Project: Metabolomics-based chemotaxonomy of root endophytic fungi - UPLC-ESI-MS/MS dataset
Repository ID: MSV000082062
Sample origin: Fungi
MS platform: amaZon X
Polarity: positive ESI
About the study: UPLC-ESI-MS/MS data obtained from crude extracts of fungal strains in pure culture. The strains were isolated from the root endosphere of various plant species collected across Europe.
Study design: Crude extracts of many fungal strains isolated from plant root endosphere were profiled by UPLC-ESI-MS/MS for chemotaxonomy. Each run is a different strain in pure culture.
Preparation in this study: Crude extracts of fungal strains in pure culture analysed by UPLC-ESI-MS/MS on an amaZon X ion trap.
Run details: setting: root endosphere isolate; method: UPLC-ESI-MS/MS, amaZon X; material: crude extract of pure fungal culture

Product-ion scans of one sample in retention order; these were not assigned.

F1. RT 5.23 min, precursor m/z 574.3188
#peak_mz|intensity
530.005|1.000
486.042|0.581
531.007|0.258
487.068|0.203
532.035|0.077
488.024|0.039
529.036|0.025

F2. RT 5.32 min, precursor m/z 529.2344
#peak_mz|intensity
322.951|1.000
323.979|0.274
310.985|0.257
485.044|0.226
510.989|0.219
294.980|0.091
486.046|0.072
512.037|0.067
470.046|0.063
312.000|0.043
486.972|0.039
325.022|0.036
219.043|0.035
482.996|0.033
493.006|0.032
207.061|0.031
500.999|0.028
295.933|0.023
340.946|0.022
484.080|0.021

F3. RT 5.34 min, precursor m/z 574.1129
#peak_mz|intensity
324.988|1.000
325.985|0.202
498.988|0.179
541.015|0.141
555.013|0.130
541.972|0.108
278.970|0.107
527.018|0.107
529.013|0.105
556.016|0.104
542.990|0.095
209.027|0.086
511.060|0.076
527.991|0.068
485.121|0.066
500.054|0.065
530.059|0.064
501.152|0.064
531.053|0.057
557.039|0.050
514.028|0.048
310.017|0.047
565.425|0.047
513.075|0.044
564.942|0.044
310.997|0.041
564.458|0.035
502.992|0.035

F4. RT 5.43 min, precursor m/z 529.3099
#peak_mz|intensity
322.949|1.000
485.068|0.389
511.018|0.389
323.940|0.258
310.949|0.234
511.996|0.150
486.061|0.127
467.066|0.100
294.985|0.099
229.129|0.098
311.971|0.077
501.054|0.074
324.999|0.063
470.017|0.060
219.041|0.060
513.028|0.050
483.074|0.049
510.033|0.043
493.040|0.038
207.071|0.038
486.960|0.030
295.964|0.028
494.067|0.028
502.041|0.027
376.176|0.027
350.045|0.022
191.082|0.021
340.912|0.021

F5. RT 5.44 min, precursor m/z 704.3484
#peak_mz|intensity
529.052|1.000
531.066|0.945
530.043|0.286
532.083|0.285
513.047|0.137
533.085|0.082
514.044|0.051
686.103|0.039
493.079|0.038
674.089|0.031
515.090|0.025
511.072|0.022
483.015|0.022
494.040|0.020

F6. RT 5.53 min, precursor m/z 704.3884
#peak_mz|intensity
529.053|1.000
531.086|0.803
532.069|0.363
530.085|0.304
513.104|0.115
514.032|0.086
533.015|0.055
684.991|0.052
493.023|0.038
511.108|0.037
686.047|0.035
517.157|0.024
643.095|0.022

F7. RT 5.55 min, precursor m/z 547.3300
#peak_mz|intensity
485.072|1.000
529.048|0.769
461.103|0.421
486.070|0.318
530.009|0.304
503.083|0.200
511.065|0.149
528.064|0.099
531.059|0.098
459.071|0.084
322.972|0.083
501.997|0.074
511.994|0.064
462.084|0.057
352.027|0.054
487.043|0.053
504.087|0.047
501.081|0.037
460.039|0.036
443.100|0.035
498.963|0.031
489.068|0.031
457.081|0.030
467.057|0.028
517.997|0.028
505.068|0.027
510.082|0.025
488.099|0.025

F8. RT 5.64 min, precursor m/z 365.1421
#peak_mz|intensity
347.137|1.000
329.178|0.920
311.186|0.318
330.169|0.239
189.137|0.175
348.150|0.127
293.139|0.119
345.158|0.118
187.122|0.093
223.136|0.083
211.094|0.080
221.027|0.066
193.148|0.066
147.020|0.063
191.033|0.056
201.102|0.055
312.197|0.055
241.168|0.054
205.048|0.047
133.093|0.045
213.108|0.041
145.154|0.038
225.081|0.038
177.168|0.038
287.045|0.036
259.072|0.036
169.066|0.035
173.083|0.035

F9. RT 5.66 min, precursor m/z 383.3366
#peak_mz|intensity
365.193|1.000
347.171|0.506
329.202|0.279
348.230|0.155
366.149|0.138
311.166|0.082
330.172|0.051
367.190|0.032
189.154|0.032
177.187|0.025

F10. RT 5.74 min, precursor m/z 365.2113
#peak_mz|intensity
347.163|1.000
329.199|0.578
330.197|0.188
348.173|0.182
311.175|0.106
345.195|0.086
189.178|0.081
293.212|0.054
187.152|0.051
312.155|0.025
249.168|0.024
221.089|0.023

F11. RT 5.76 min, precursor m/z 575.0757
#peak_mz|intensity
531.066|1.000
513.057|0.618
532.053|0.276
514.062|0.227
485.066|0.153
486.081|0.071
457.115|0.037

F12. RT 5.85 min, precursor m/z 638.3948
#peak_mz|intensity
620.036|1.000
620.998|0.334
558.066|0.255
602.040|0.240
559.073|0.120
622.026|0.097
602.994|0.089
540.057|0.076
504.048|0.064
604.008|0.055
522.029|0.053
541.109|0.046
523.095|0.045
585.015|0.043
478.066|0.040
211.060|0.037
576.082|0.036
584.030|0.030
560.085|0.028
507.109|0.027
479.010|0.024
618.142|0.024
586.021|0.020
619.115|0.020

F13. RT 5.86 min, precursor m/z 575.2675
#peak_mz|intensity
531.039|1.000
513.105|0.613
557.002|0.366
514.066|0.289
532.057|0.282
485.072|0.271
556.006|0.189
489.085|0.174
559.078|0.164
486.098|0.126
557.998|0.111
546.984|0.088
495.055|0.064
540.942|0.057
423.047|0.052
515.070|0.052
496.089|0.052
527.977|0.043
512.095|0.042
538.941|0.040
356.973|0.037
523.021|0.036
456.996|0.035
503.038|0.034
548.026|0.034
487.013|0.033
529.009|0.032
490.055|0.032

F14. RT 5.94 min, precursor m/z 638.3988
#peak_mz|intensity
620.012|1.000
621.009|0.296
558.020|0.212
602.000|0.184
540.076|0.130
559.017|0.120
603.005|0.100
622.021|0.081
522.049|0.075
478.043|0.060
541.111|0.059
524.991|0.045
503.999|0.037
585.050|0.037
560.060|0.033
523.078|0.033
584.040|0.029
619.100|0.028
479.054|0.027
521.050|0.025

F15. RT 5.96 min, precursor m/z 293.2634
#peak_mz|intensity
257.040|1.000
275.028|0.983
258.045|0.193
276.027|0.126
239.030|0.089
247.047|0.066
231.072|0.040
213.095|0.037
228.996|0.026

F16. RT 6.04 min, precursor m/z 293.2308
#peak_mz|intensity
275.037|1.000
257.044|0.959
258.040|0.130
229.086|0.084
276.020|0.080
247.049|0.079
239.103|0.049
231.053|0.047
203.083|0.033
249.106|0.025

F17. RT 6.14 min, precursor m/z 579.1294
#peak_mz|intensity
561.003|1.000
562.000|0.273
299.036|0.257
543.007|0.187
323.038|0.181
525.051|0.164
515.063|0.151
560.049|0.148
497.024|0.082
533.036|0.063
526.061|0.062
516.027|0.061
544.045|0.059
299.966|0.048
311.054|0.048
562.987|0.043
473.007|0.038
499.054|0.038
177.069|0.037
559.072|0.037
541.982|0.032
338.926|0.029
483.042|0.025
517.018|0.025
501.052|0.024
348.999|0.023
498.044|0.020

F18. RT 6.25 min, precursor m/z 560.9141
#peak_mz|intensity
543.027|1.000
515.032|0.667
325.004|0.657
497.030|0.400
499.073|0.392
453.067|0.321
543.992|0.315
471.033|0.192
516.053|0.178
498.008|0.156
313.003|0.146
481.054|0.131
500.031|0.112
325.988|0.094
517.073|0.088
454.077|0.081
541.045|0.076
525.012|0.073
487.106|0.059
472.104|0.058
545.037|0.053
507.011|0.048
314.030|0.047
509.989|0.046
482.087|0.039
487.978|0.032
513.068|0.031
322.921|0.025

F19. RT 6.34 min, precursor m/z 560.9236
#peak_mz|intensity
543.043|1.000
325.011|0.593
515.037|0.586
497.023|0.370
541.000|0.277
499.058|0.268
500.979|0.248
543.980|0.240
313.021|0.212
471.064|0.212
516.023|0.206
453.097|0.180
481.042|0.155
517.109|0.129
500.023|0.128
498.018|0.120
542.034|0.113
314.004|0.099
325.962|0.094
545.008|0.063
473.041|0.062
472.099|0.062
454.090|0.060
487.078|0.058
524.964|0.055
322.958|0.043
469.070|0.039
479.024|0.034

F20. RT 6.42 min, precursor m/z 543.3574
#peak_mz|intensity
324.976|1.000
325.983|0.158
499.060|0.109
515.017|0.081
525.009|0.077
278.986|0.068
327.013|0.039
500.054|0.034
497.080|0.031
481.045|0.022
310.013|0.020

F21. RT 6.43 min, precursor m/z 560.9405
#peak_mz|intensity
543.021|1.000
515.040|0.653
324.995|0.525
497.040|0.447
499.061|0.432
525.073|0.349
544.050|0.321
523.022|0.317
312.997|0.268
516.034|0.239
540.978|0.201
471.028|0.196
498.016|0.153
542.007|0.151
453.054|0.145
326.012|0.143
298.969|0.136
517.055|0.127
481.011|0.110
526.061|0.105
314.014|0.089
524.008|0.088
500.043|0.087
322.971|0.078
513.061|0.070
473.058|0.067
454.061|0.063
469.076|0.060

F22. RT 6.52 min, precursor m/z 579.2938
#peak_mz|intensity
533.013|1.000
533.991|0.272
560.998|0.135
471.050|0.095
487.038|0.088
473.120|0.080
515.043|0.075
517.104|0.068
472.064|0.048
488.042|0.045
505.077|0.044
543.036|0.044
499.054|0.043
535.054|0.040
525.069|0.039
516.069|0.039
561.960|0.033
445.057|0.032
459.043|0.029
497.119|0.028
544.070|0.027
518.125|0.026
443.139|0.025
474.156|0.022

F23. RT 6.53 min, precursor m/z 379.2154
#peak_mz|intensity
347.182|1.000
329.203|0.524
361.176|0.173
330.238|0.120
348.168|0.118
359.181|0.113
311.186|0.110
343.154|0.072
189.188|0.060
325.177|0.043
221.150|0.038
360.195|0.036
215.149|0.034
341.165|0.029
187.105|0.029
362.173|0.028
293.162|0.027
201.104|0.025
312.179|0.024
297.226|0.021

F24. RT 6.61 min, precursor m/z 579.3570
#peak_mz|intensity
533.017|1.000
561.020|0.285
534.021|0.206
515.027|0.128
542.998|0.111
487.056|0.097
517.054|0.084
471.038|0.078
473.142|0.068
561.977|0.062
499.069|0.053
535.063|0.052
559.989|0.051
525.088|0.049
562.991|0.048
516.070|0.042
472.044|0.042
497.030|0.034
488.074|0.034
518.093|0.033
445.047|0.031
298.987|0.030
419.045|0.024
474.060|0.022
443.110|0.022
445.986|0.021

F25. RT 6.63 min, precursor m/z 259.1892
#peak_mz|intensity
241.025|1.000
187.046|0.517
159.083|0.357
190.941|0.336
212.979|0.320
229.116|0.292
216.951|0.194
235.006|0.191
231.195|0.191
215.022|0.155
225.133|0.154
242.122|0.152
131.147|0.132
197.074|0.119
145.022|0.112
226.084|0.103
184.986|0.095
187.990|0.086
162.053|0.084
157.022|0.080
186.055|0.069
163.053|0.066
213.966|0.059
103.084|0.044
243.990|0.043
237.771|0.043
160.990|0.042
198.990|0.038

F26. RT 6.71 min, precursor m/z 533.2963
#peak_mz|intensity
515.046|1.000
497.041|0.822
471.081|0.412
453.087|0.411
285.037|0.377
489.085|0.328
516.013|0.292
498.058|0.278
454.099|0.163
487.084|0.155
472.069|0.139
490.086|0.103
286.004|0.083
469.095|0.063
313.009|0.056
488.047|0.056
499.019|0.051
459.024|0.046
473.070|0.035
516.998|0.034
470.072|0.032
455.073|0.024
436.069|0.023
205.043|0.020

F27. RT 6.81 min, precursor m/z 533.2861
#peak_mz|intensity
515.018|1.000
497.044|0.917
285.023|0.510
471.049|0.425
453.066|0.418
489.057|0.374
516.023|0.285
498.030|0.273
487.070|0.162
472.033|0.137
490.070|0.130
454.081|0.118
469.090|0.074
517.004|0.071
488.173|0.067
312.976|0.063
286.014|0.063
499.031|0.062
424.043|0.044
425.051|0.040
470.070|0.034
459.067|0.033
455.082|0.031
460.038|0.031
514.075|0.030
299.094|0.027
456.059|0.025
491.008|0.022

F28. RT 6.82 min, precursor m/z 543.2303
#peak_mz|intensity
525.050|1.000
501.063|0.568
526.032|0.336
325.008|0.198
502.044|0.153
497.077|0.122
507.005|0.112
499.090|0.086
526.984|0.065
326.006|0.052
515.028|0.047
349.000|0.043
498.113|0.043
500.092|0.039
508.062|0.035
503.007|0.032
484.134|0.026
481.078|0.024

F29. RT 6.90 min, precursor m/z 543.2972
#peak_mz|intensity
324.986|1.000
525.018|0.589
501.024|0.350
526.023|0.187
326.011|0.181
499.047|0.173
502.038|0.094
515.044|0.089
496.996|0.078
516.037|0.065
506.989|0.056
527.077|0.054
279.027|0.053
498.095|0.035
500.057|0.027

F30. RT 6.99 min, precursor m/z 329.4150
#peak_mz|intensity
311.130|1.000
293.138|0.474
312.158|0.278
187.099|0.237
273.176|0.176
147.095|0.147
294.120|0.141
189.102|0.129
247.120|0.113
251.093|0.101
283.197|0.096
145.116|0.093
275.183|0.093
221.104|0.090
201.101|0.083
255.144|0.082
235.053|0.080
237.140|0.078
287.110|0.066
203.114|0.063
161.107|0.062
265.145|0.056
211.051|0.056
105.048|0.055
241.175|0.055
141.013|0.054
185.177|0.054
301.092|0.053
